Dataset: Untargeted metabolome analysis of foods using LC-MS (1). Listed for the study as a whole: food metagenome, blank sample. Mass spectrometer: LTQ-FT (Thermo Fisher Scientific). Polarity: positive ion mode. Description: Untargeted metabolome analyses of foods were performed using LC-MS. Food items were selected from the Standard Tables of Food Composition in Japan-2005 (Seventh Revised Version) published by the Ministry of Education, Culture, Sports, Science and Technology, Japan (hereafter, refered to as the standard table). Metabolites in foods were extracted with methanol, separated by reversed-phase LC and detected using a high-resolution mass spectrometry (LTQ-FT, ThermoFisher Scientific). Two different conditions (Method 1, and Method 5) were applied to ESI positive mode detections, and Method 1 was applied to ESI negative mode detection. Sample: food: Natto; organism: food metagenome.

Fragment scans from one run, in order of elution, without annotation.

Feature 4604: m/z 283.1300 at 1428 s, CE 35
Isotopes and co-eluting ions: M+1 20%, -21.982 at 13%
265.1426 (100), 182.0058 (96), 237.0723 (41), 190.0307 (3), 165.0719 (3)

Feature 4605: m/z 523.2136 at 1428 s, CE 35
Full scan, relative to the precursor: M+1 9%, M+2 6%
377.1218 (100), 506.3265 (73), 488.2123 (54), 505.2984 (37), 359.0955 (25), 470.0685 (18), 504.4613 (17), 514.0087 (16), 489.2161 (12), 471.1826 (12), 487.4925 (11), 360.1674 (9), 478.3240 (8), 460.2426 (7), 443.1700 (6), 262.1783 (5), 261.1039 (5), 341.1391 (5), 461.2924 (5), 395.3277 (5), 244.0652 (4), 391.2453 (4)

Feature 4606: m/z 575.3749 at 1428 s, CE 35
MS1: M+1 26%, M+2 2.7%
288.1195 (100), 558.3024 (42), 557.2467 (30), 199.0704 (24), 443.2462 (16), 566.6805 (12), 349.2570 (11), 559.3625 (10), 540.3431 (6), 460.3369 (6), 170.9585 (6), 567.7263 (6), 289.1025 (5), 332.2739 (5), 461.2668 (4), 350.2487 (4), 425.1589 (4), 429.2014 (4), 470.3993 (4), 445.2999 (4), 342.1976 (3), 444.2141 (3)

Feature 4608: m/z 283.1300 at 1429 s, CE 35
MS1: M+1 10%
265.0612 (100), 182.0016 (93), 237.1989 (40), 190.0804 (4), 164.9665 (3), 262.1651 (2)

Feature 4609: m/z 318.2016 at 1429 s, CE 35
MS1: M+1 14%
213.0712 (100), 300.1397 (36), 229.1714 (11), 309.0595 (10), 201.0189 (10), 185.1860 (9), 204.9551 (8), 301.2853 (8), 148.0710 (4), 243.1362 (3), 282.8634 (2)

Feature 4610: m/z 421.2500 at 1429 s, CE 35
175.0450 (100), 386.2935 (92), 404.3168 (65), 247.1687 (29), 403.2899 (25), 305.1527 (22), 385.3082 (15), 219.0213 (14), 402.2831 (13), 322.2445 (10), 411.4790 (9), 158.1061 (8), 412.2342 (7), 272.0900 (6), 157.1343 (5), 408.7853 (4), 316.2158 (4), 290.2756 (4), 288.1569 (3), 368.3834 (3), 261.9846 (2), 315.1554 (2)

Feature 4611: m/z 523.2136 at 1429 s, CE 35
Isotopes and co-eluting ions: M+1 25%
506.2452 (100), 377.3303 (93), 488.2585 (70), 505.3254 (47), 376.7181 (36), 504.4363 (29), 359.2047 (29), 471.1481 (20), 470.1561 (19), 489.2486 (18), 513.9976 (11), 487.5859 (11), 478.3516 (11), 460.2409 (10), 360.2704 (9), 261.1585 (8), 244.1173 (7), 358.2327 (6), 341.2222 (5), 461.3632 (5), 443.3367 (5), 486.5466 (5)

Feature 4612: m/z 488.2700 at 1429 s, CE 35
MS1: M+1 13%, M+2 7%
260.1326 (100), 470.3842 (88), 342.2487 (37), 146.9492 (27), 451.7753 (23), 479.0992 (17), 452.4070 (17), 318.1869 (16), 229.0613 (15), 471.5189 (14), 262.1864 (13), 375.0781 (13), 479.8568 (9), 453.3938 (9), 355.1948 (9), 374.1198 (9), 241.9123 (9), 243.0341 (8), 296.1076 (8), 324.1945 (8), 227.1634 (7), 261.1085 (6)

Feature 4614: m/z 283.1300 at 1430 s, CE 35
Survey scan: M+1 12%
265.1102 (100), 182.0128 (99), 237.1335 (41), 190.1539 (8), 164.9301 (4), 262.2103 (3), 219.1695 (2)

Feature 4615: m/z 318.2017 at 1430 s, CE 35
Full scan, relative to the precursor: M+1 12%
213.0390 (100), 300.1422 (32), 201.0800 (11), 229.0342 (8), 185.1144 (7), 308.9922 (5), 205.1005 (4), 301.0435 (3)

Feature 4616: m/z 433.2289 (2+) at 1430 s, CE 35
312.3385 (100), 623.4416 (79), 424.6515 (50), 415.3826 (20), 243.0411 (19), 624.4764 (18), 215.1687 (10), 411.3262 (8), 414.2962 (7), 303.3521 (5), 327.1743 (4), 647.3703 (3), 374.9023 (3), 281.4364 (3), 383.7624 (2), 367.6805 (2), 328.2406 (2), 376.8327 (2)

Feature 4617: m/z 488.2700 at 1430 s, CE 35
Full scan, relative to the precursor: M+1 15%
470.3206 (100), 260.1728 (96), 342.2132 (46), 452.2451 (36), 341.4047 (29), 146.9022 (27), 479.1437 (24), 471.4133 (17), 229.0715 (16), 318.2074 (16), 453.2954 (10), 324.1916 (10), 261.0387 (10), 246.2421 (9), 243.1311 (8), 276.2870 (8), 243.9798 (8), 356.2264 (7), 469.3739 (7), 355.2996 (7), 381.3105 (7), 242.0635 (7)

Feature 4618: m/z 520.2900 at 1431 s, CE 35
502.3621 (100), 476.3682 (32), 501.4149 (7), 511.5359 (4), 255.2529 (4), 484.2718 (3), 503.2516 (3), 272.2885 (3), 410.3416 (2), 510.5967 (2)

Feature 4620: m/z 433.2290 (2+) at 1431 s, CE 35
623.4026 (100), 312.2243 (84), 424.7577 (23), 243.0544 (20), 415.3605 (17), 215.0064 (11), 312.8394 (10), 423.6983 (8), 624.5711 (7), 414.3115 (6), 411.2522 (6), 647.4153 (5), 303.2615 (4), 367.8644 (4), 648.4068 (3), 327.3048 (3), 526.3464 (3), 383.9065 (2), 281.1414 (2), 197.1211 (2)

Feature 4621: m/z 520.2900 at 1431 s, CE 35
502.3389 (100), 476.4043 (35), 255.2950 (4), 503.3242 (4), 484.3047 (3), 272.2813 (2)

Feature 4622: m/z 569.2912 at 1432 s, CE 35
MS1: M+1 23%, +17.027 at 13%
470.3757 (100), 373.2191 (57), 551.2989 (21), 422.3478 (12), 550.2162 (12), 559.8253 (10), 552.3518 (7), 226.0349 (7), 356.0623 (5), 394.4189 (3), 449.2355 (2), 533.3028 (2), 560.8457 (2), 276.2461 (2), 532.2067 (2)

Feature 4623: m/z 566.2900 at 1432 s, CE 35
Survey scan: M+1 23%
548.3403 (100), 547.2603 (55), 549.3351 (22), 437.2151 (19), 305.1031 (13), 531.4190 (12), 557.1348 (7), 536.5250 (7), 530.4589 (7), 277.1268 (6), 356.2620 (6), 190.1207 (6), 446.2584 (6), 374.0929 (6), 287.1646 (6), 479.1788 (6), 506.3991 (5), 438.4265 (5), 480.1395 (5), 495.3503 (4), 262.2016 (4), 392.2403 (4)

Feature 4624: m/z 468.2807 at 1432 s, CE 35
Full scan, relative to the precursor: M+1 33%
270.1241 (100), 450.2580 (29), 459.1933 (11), 287.1728 (7), 460.0806 (6), 432.2770 (4), 286.1001 (4), 461.7438 (4), 431.2833 (3), 321.2758 (2), 455.7839 (2), 451.3488 (2), 344.2888 (2)

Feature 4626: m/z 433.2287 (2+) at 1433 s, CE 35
623.4346 (100), 312.2413 (96), 243.0254 (21), 415.3450 (19), 647.4136 (15), 424.6758 (14), 414.3514 (12), 423.4837 (11), 215.1763 (9), 411.4131 (8), 648.4882 (8), 327.1436 (6), 624.4810 (6), 217.0901 (5), 303.2692 (4), 367.7401 (4), 313.3161 (3), 383.8697 (3), 518.3690 (3), 328.0899 (3), 416.1674 (2), 219.0852 (2)

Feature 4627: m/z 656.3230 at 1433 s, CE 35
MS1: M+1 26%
557.3261 (100), 460.3311 (59), 551.3836 (57), 638.3651 (32), 422.3150 (17), 639.4323 (12), 518.4385 (10), 523.3079 (7), 355.3469 (5), 533.4150 (5), 394.3036 (4), 519.3276 (3), 620.3903 (3), 452.2575 (3), 539.8208 (3), 442.4443 (2)

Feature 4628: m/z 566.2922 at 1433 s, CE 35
548.3526 (100), 547.3345 (42), 549.2914 (27), 305.1626 (16), 437.2543 (16), 531.4303 (14), 438.3679 (11), 530.7266 (11), 374.2449 (8), 190.1640 (8), 277.1693 (7), 536.4010 (7), 556.5989 (6), 356.1821 (6), 481.4190 (5), 286.9617 (5), 557.4838 (5), 500.3062 (5), 513.3541 (5), 488.4287 (5), 479.2950 (4), 452.4070 (4)

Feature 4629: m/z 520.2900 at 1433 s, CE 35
502.3854 (100), 476.3964 (32), 501.3411 (9), 484.2675 (4), 503.3120 (4), 255.0621 (3), 272.1608 (3), 410.2296 (3), 485.3055 (2), 512.0054 (2)

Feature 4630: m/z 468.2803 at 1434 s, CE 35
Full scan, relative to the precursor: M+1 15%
270.0857 (100), 450.2617 (34), 459.0284 (14), 432.2083 (10), 459.9979 (7), 287.2728 (4), 321.1832 (4), 354.3507 (3), 451.2188 (3), 286.1664 (3), 456.8858 (3), 422.3103 (3), 455.7124 (3)

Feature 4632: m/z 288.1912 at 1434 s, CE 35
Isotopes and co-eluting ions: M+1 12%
199.0099 (100), 171.1164 (4), 213.0017 (2), 271.2682 (2)

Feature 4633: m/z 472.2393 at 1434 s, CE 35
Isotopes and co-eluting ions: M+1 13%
230.1267 (100), 454.3224 (14), 463.4490 (11), 231.1624 (11), 455.3993 (8), 213.0526 (7), 244.1257 (5), 462.7980 (4), 441.4200 (4), 226.1242 (3), 251.1897 (3), 412.8519 (3), 242.0925 (2), 456.2339 (2), 460.9814 (2), 357.1374 (2)

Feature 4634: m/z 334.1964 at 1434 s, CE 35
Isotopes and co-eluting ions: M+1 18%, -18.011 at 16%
298.2206 (100), 316.1154 (89), 215.0511 (48), 203.1187 (21), 317.2057 (21), 288.2556 (11), 277.8039 (10), 324.8471 (8), 246.9719 (7), 251.2548 (7), 322.1000 (6), 131.9743 (5), 299.2721 (5), 201.0481 (5), 221.1381 (4), 327.9133 (4), 310.8318 (4), 252.1601 (3), 165.9041 (3), 300.3660 (3), 187.0790 (3), 304.2862 (3)

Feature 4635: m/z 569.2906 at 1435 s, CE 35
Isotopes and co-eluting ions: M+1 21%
470.2843 (100), 373.1797 (70), 551.3763 (25), 550.3050 (19), 422.4033 (17), 225.9775 (9), 552.3377 (7), 559.6428 (7), 449.2947 (5), 560.4003 (5), 356.2894 (4), 236.0708 (3), 197.0759 (2), 254.1652 (2), 355.4235 (2), 532.3131 (2), 421.7226 (2), 253.1253 (2)

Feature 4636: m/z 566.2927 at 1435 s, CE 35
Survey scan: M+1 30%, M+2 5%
548.3414 (100), 547.2885 (61), 549.4119 (26), 437.1781 (25), 531.4832 (16), 305.2483 (13), 446.3231 (9), 287.2137 (9), 373.9811 (8), 536.2707 (8), 530.3793 (7), 277.2267 (7), 438.3180 (7), 506.3565 (7), 332.2520 (6), 190.0450 (6), 556.7411 (6), 557.6290 (6), 488.4699 (6), 356.2578 (5), 245.2189 (5), 461.4048 (5)

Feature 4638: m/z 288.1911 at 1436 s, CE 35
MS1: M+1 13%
198.9858 (100), 171.0169 (5), 270.0648 (3), 175.1178 (3), 271.2955 (2)

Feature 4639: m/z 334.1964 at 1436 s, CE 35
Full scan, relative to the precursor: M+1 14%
316.1876 (100), 298.2792 (93), 215.0268 (61), 325.0511 (52), 251.1879 (20), 327.9287 (18), 202.9793 (16), 317.1660 (12), 235.1176 (9), 326.2218 (7), 310.8430 (6), 219.2690 (6), 270.0446 (6), 246.3123 (5), 247.9500 (4), 234.1631 (4), 242.1607 (4), 294.3649 (4), 168.8731 (3), 229.1050 (3), 165.0479 (3), 201.0409 (3)

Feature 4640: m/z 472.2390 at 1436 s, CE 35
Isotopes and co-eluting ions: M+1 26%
230.1372 (100), 454.3134 (19), 463.1328 (12), 231.1853 (12), 455.3466 (11), 340.3231 (8), 213.2121 (8), 244.2073 (6), 428.3156 (5), 412.6771 (5), 463.9745 (4), 302.1753 (4), 456.3805 (4), 406.9396 (4), 301.1510 (4), 226.1584 (3), 453.0979 (3), 245.3084 (3), 242.1527 (3), 404.1801 (3), 359.3883 (3), 428.9423 (2)

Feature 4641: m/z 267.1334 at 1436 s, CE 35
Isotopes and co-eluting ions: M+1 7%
249.0679 (100), 120.0329 (21)

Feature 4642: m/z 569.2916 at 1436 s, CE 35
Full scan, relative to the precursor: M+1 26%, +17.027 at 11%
470.3740 (100), 373.1998 (70), 551.3514 (19), 422.2945 (15), 550.3636 (15), 226.0573 (8), 552.4192 (8), 559.5806 (6), 356.2188 (5), 449.3864 (4), 254.2169 (4), 560.3818 (3), 253.1485 (3), 561.0219 (2), 533.3803 (2)

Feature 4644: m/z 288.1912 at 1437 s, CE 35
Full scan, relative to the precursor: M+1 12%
199.0546 (100), 175.0625 (5), 171.0889 (5), 270.0458 (4), 213.1218 (3), 271.2560 (2)

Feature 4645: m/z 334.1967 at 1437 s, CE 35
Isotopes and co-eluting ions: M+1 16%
298.2594 (100), 316.2539 (69), 215.1150 (58), 324.7576 (26), 202.9242 (22), 251.2376 (21), 317.1720 (18), 312.0691 (14), 247.7320 (11), 326.1126 (8), 307.9734 (8), 201.1095 (7), 269.9896 (7), 253.0783 (6), 268.2834 (6), 272.2188 (6), 259.1706 (6), 328.7384 (6), 288.1052 (5), 157.9737 (5), 242.0985 (5), 289.1854 (5)

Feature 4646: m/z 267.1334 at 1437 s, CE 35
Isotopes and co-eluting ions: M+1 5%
249.0883 (100), 119.9591 (22)

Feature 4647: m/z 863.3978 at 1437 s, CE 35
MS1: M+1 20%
647.4256 (100), 518.3103 (51), 629.3964 (45), 845.4694 (42), 570.3594 (39), 387.3039 (33), 699.4409 (33), 346.1779 (30), 717.2721 (30), 588.2768 (29), 372.2287 (27), 552.2245 (21), 405.3154 (20), 459.3126 (20), 328.1678 (18), 844.4645 (17), 258.2148 (16), 681.3298 (15), 441.2413 (15), 672.4352 (15), 560.3563 (15), 483.2280 (14)

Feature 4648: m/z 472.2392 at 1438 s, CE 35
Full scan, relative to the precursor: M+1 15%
230.1103 (100), 454.2894 (21), 455.2944 (21), 231.0684 (19), 428.6907 (11), 245.2289 (10), 462.7071 (10), 456.3211 (7), 301.3090 (7), 340.2451 (7), 244.1885 (6), 213.1588 (6), 453.2115 (5), 243.1948 (5), 437.2598 (4), 422.2259 (4), 382.2101 (4), 226.1531 (4), 358.6914 (4), 415.5040 (3), 227.0495 (3), 359.4176 (3)

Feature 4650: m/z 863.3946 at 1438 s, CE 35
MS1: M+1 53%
647.4490 (100), 518.3284 (74), 845.4740 (56), 717.2495 (47), 629.4049 (42), 699.4071 (37), 570.3309 (37), 387.3186 (33), 588.3403 (29), 276.1815 (23), 372.2328 (22), 552.2935 (21), 423.2995 (21), 441.0669 (21), 346.1377 (19), 459.1654 (18), 354.1486 (18), 681.3217 (16), 405.2435 (15), 457.1949 (15), 439.2789 (15), 328.1192 (14)

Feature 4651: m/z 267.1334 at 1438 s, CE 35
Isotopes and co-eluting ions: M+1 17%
249.0858 (100), 119.9662 (21)

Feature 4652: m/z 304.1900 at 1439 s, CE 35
286.1523 (100), 184.9891 (15), 287.2610 (12), 294.9158 (7), 245.1901 (6), 268.0370 (5), 132.0372 (4), 281.0300 (4), 259.2141 (4), 258.2691 (4), 276.0483 (3), 175.1689 (3), 200.9889 (3), 187.1115 (3), 218.9904 (2)

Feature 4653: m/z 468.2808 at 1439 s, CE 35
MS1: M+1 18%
270.2773 (100), 450.1452 (43), 459.0921 (18), 451.1915 (10), 432.2825 (7), 433.3171 (5), 252.1966 (5), 250.9887 (5), 459.8322 (4), 237.0876 (4), 287.2230 (4), 286.3522 (4), 209.0292 (3), 430.3778 (3), 211.1042 (3), 446.0620 (3), 440.9379 (3), 457.9532 (3), 419.0918 (3), 355.3241 (3), 404.3800 (3), 396.2833 (3)

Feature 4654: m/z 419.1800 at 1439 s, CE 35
401.2773 (100), 233.0318 (48), 302.0467 (48), 400.2554 (29), 409.8734 (22), 338.3081 (12), 313.2359 (10), 383.0652 (10), 299.1817 (9), 372.9727 (7), 365.2447 (5), 219.1364 (5), 186.9264 (5), 410.9342 (4), 339.3117 (4), 271.0762 (4), 215.0366 (4), 366.8872 (3), 220.1591 (3), 300.1766 (3), 198.0770 (3), 283.1513 (3)

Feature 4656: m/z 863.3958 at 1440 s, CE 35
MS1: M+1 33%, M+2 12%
647.5060 (100), 518.3417 (59), 845.5369 (42), 629.3421 (39), 570.2794 (38), 717.2875 (28), 387.3458 (25), 699.5101 (24), 346.1773 (21), 588.4716 (21), 552.2719 (17), 405.2959 (15), 844.5742 (14), 672.3657 (13), 681.4096 (13), 372.2390 (13), 276.1537 (13), 459.1559 (12), 457.1912 (12), 441.2668 (12), 543.3563 (12), 439.2305 (10)

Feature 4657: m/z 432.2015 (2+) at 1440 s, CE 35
647.4069 (100), 423.2399 (36), 217.0827 (27), 414.2613 (18), 518.3527 (17), 327.2305 (11), 346.1734 (9), 189.0117 (8), 276.1938 (8), 629.4800 (8), 648.4952 (7), 405.3270 (6), 415.0476 (5), 413.3209 (5), 219.0545 (4), 459.2910 (4), 258.1809 (4), 424.0084 (4), 570.2794 (4), 284.1923 (4), 588.3441 (3), 313.1750 (3)

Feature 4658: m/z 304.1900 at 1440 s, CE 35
286.0868 (100), 185.0305 (28), 294.8829 (8), 287.1488 (7), 131.9834 (6), 245.2119 (5), 267.7950 (5), 186.9461 (3), 281.0620 (2), 218.9979 (2), 249.2275 (2)

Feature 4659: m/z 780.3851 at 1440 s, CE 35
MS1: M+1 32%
437.2688 (100), 762.6272 (26), 554.3004 (12), 744.3763 (10), 762.0099 (8), 419.2789 (8), 675.4608 (7), 536.3921 (6), 243.2021 (3), 332.2993 (3), 736.3181 (2), 647.4317 (2), 745.5038 (2), 340.2972 (2), 637.3051 (2)

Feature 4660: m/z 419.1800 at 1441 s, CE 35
401.2121 (100), 302.1121 (50), 233.0740 (48), 400.3678 (25), 338.2544 (18), 410.3557 (13), 313.2083 (9), 373.1638 (7), 383.1984 (7), 314.1746 (6), 413.1066 (5), 187.2060 (5), 410.9878 (5), 215.1162 (5), 299.1181 (5), 300.1074 (4), 402.8246 (4), 406.8612 (4), 358.2680 (3), 219.1617 (3), 220.0535 (3), 306.2342 (3)

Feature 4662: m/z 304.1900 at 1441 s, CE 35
286.1486 (100), 184.9809 (32), 287.1961 (9), 295.0654 (9), 267.9514 (6), 171.0306 (6), 276.0089 (5), 132.0711 (4), 297.9854 (3), 281.2781 (3), 186.8196 (3), 157.0981 (3), 173.0543 (2), 232.9905 (2)

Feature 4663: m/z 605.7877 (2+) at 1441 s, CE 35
484.8381 (100), 485.4974 (38), 475.8522 (29), 968.5259 (26), 588.1165 (16), 756.5042 (11), 969.5783 (10), 597.0948 (10), 476.4655 (8), 488.7863 (6), 587.3061 (5), 540.6512 (5), 459.2953 (4), 453.8076 (3), 378.9099 (3), 411.3516 (3), 847.5220 (3), 486.4581 (3), 619.3279 (2), 757.5556 (2), 243.1371 (2), 596.0859 (2)

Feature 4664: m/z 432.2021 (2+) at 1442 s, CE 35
647.4092 (100), 423.2004 (40), 414.2896 (26), 217.0808 (25), 327.1104 (15), 518.4788 (11), 629.4280 (10), 189.0529 (8), 413.2109 (8), 276.1740 (7), 346.2532 (6), 405.1222 (6), 648.5296 (6), 396.2606 (6), 588.2366 (5), 219.1098 (5), 387.3651 (4), 213.2334 (4), 313.3180 (3), 459.1926 (3), 214.1160 (3), 153.8707 (3)

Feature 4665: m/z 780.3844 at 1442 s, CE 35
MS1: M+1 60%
437.3500 (100), 762.3936 (44), 554.4030 (13), 744.4284 (9), 675.3831 (8), 419.3268 (7), 536.4263 (5), 332.3509 (3), 243.1655 (3), 225.0994 (3), 350.2972 (2)

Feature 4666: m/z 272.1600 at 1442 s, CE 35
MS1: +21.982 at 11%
155.0244 (100), 254.0490 (64), 225.8964 (23), 126.9797 (20), 255.2110 (15), 212.9647 (9), 175.0643 (6), 222.7566 (6), 215.0500 (5), 263.2706 (5), 185.1724 (4), 249.0193 (2), 196.9503 (2)

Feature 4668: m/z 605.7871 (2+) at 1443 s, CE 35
484.9904 (100), 475.9569 (22), 968.4820 (16), 587.5281 (7), 756.4654 (7), 588.2994 (6), 969.5103 (6), 596.8553 (5), 540.3138 (3), 459.2530 (3), 488.7557 (3), 243.0473 (2), 532.2524 (2), 540.9731 (2), 378.8233 (2), 597.5347 (2)

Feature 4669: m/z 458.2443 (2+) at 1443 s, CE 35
344.3916 (100), 449.5794 (31), 335.5475 (19), 401.9536 (17), 450.3271 (11), 428.3479 (8), 440.2256 (7), 441.1192 (5), 542.3848 (5), 357.0745 (5), 741.4208 (4), 392.7589 (4), 248.1604 (4), 559.3592 (3), 411.3508 (3), 312.1574 (3), 378.7126 (3), 759.5692 (3), 175.0739 (2), 543.4589 (2), 336.3507 (2), 393.5150 (2)

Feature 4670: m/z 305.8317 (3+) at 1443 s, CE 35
401.9337 (100), 344.4168 (6), 393.0609 (4)

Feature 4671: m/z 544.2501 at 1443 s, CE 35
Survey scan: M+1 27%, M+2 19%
429.3273 (100), 526.3337 (41), 266.2032 (37), 411.2394 (29), 525.3918 (17), 249.1177 (11), 509.3395 (9), 331.2675 (8), 527.4051 (8), 389.1552 (7), 244.2658 (7), 248.1720 (7), 407.1921 (6), 534.4621 (6), 313.2950 (5), 396.4012 (4), 341.2134 (4), 390.3026 (4), 393.3285 (3), 292.1110 (3), 226.1462 (3), 394.2183 (3)

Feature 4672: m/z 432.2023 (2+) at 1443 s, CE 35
647.3736 (100), 423.2773 (28), 414.2690 (28), 217.0867 (22), 413.2549 (16), 518.3922 (16), 327.1697 (13), 422.5012 (12), 629.4904 (10), 218.9556 (9), 588.2183 (8), 396.2746 (8), 266.1479 (7), 213.1199 (7), 276.1893 (6), 189.1090 (6), 415.4079 (6), 405.2762 (5), 459.3257 (5), 346.2396 (5), 342.1296 (4), 214.1136 (4)

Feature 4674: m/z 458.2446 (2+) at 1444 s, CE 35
344.3768 (100), 449.6297 (38), 335.5423 (22), 401.7834 (12), 440.4373 (8), 450.4069 (7), 428.3259 (7), 542.3530 (6), 741.4387 (5), 357.2078 (5), 411.3471 (4), 402.4018 (4), 393.4426 (4), 392.7588 (3), 326.7215 (3), 312.2041 (3), 248.2524 (3), 336.3359 (3), 441.3442 (2), 340.1880 (2), 559.3998 (2), 759.4412 (2)

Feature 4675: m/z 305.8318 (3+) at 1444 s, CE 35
401.9413 (100), 344.4766 (5), 393.1244 (3)

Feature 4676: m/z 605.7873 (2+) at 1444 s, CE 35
484.9439 (100), 968.5165 (17), 475.8522 (16), 588.1882 (11), 756.4689 (8), 596.6252 (7), 476.4625 (6), 969.5839 (6), 587.2792 (5), 488.9165 (5), 540.5471 (3), 486.2200 (3), 243.1198 (3), 378.9230 (3), 757.4525 (3), 367.8602 (2), 734.4528 (2)

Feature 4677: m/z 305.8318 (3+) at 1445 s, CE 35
401.9671 (100), 402.8305 (6), 344.4339 (6), 393.1265 (3), 299.9689 (3)

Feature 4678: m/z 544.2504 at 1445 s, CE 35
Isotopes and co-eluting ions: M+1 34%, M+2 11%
429.2206 (100), 526.3345 (42), 266.1076 (39), 411.3579 (29), 525.3576 (14), 249.1980 (11), 509.3742 (10), 331.2085 (9), 248.0345 (8), 389.2032 (8), 527.2811 (7), 407.1901 (6), 244.2264 (5), 313.2297 (3), 534.7368 (3), 394.1945 (3), 345.2241 (3), 292.0745 (3), 535.4501 (3), 221.2026 (3), 393.3570 (2), 390.2237 (2)
